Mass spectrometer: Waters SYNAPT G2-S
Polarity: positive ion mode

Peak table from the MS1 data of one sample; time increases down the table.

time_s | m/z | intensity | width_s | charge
125 | 280.165 | 4.5e3 | 6 | -
125 | 329.154 | 2.6e3 | 5 | -
125 | 174.055 | 1.8e3 | 6 | -
125 | 239.090 | 1.6e3 | 7 | -
125 | 163.040 | 1.4e3 | 4 | -
125 | 224.128 | 1.3e3 | 13 | -
125 | 123.044 | 1.3e3 | 4 | -
125 | 269.137 | 9.5e2 | 18 | -
125 | 206.045 | 6.5e2 | 16 | -
125 | 205.086 | 5.4e2 | 11 | -
126 | 209.118 | 7.9e3 | 4 | -
126 | 149.097 | 7.5e3 | 4 | -
126 | 265.154 | 7.1e3 | 3 | -
126 | 191.107 | 5.7e3 | 4 | -
126 | 249.110 | 5.2e3 | 4 | 1
126 | 154.123 | 4.3e3 | 5 | -
126 | 227.128 | 3.8e3 | 4 | -
126 | 167.107 | 3.7e3 | 4 | -
126 | 120.081 | 3.4e3 | 4 | -
126 | 131.086 | 2.9e3 | 5 | -
126 | 353.083 | 2.5e3 | 9 | -
126 | 107.086 | 1.8e3 | 17 | -
126 | 260.149 | 1.7e3 | 7 | -
126 | 244.117 | 1.2e3 | 6 | -
126 | 266.102 | 1.2e3 | 9 | -
126 | 250.143 | 9.5e2 | 6 | -
126 | 175.076 | 6.9e2 | 13 | -
126 | 594.302 | 5.8e2 | 14 | -
127 | 163.112 | 3.2e3 | 6 | -
127 | 219.101 | 3.1e3 | 4 | -
127 | 197.117 | 2.9e3 | 4 | -
127 | 150.092 | 2.9e3 | 6 | -
127 | 162.092 | 1.9e3 | 4 | -
127 | 121.102 | 1.6e3 | 13 | -
127 | 145.050 | 1.5e3 | 3 | -
127 | 347.110 | 1.4e3 | 3 | -
127 | 135.117 | 1.2e3 | 9 | -
127 | 122.060 | 1.1e3 | 5 | -
127 | 213.112 | 9.4e2 | 5 | -
127 | 201.126 | 8.1e2 | 9 | -
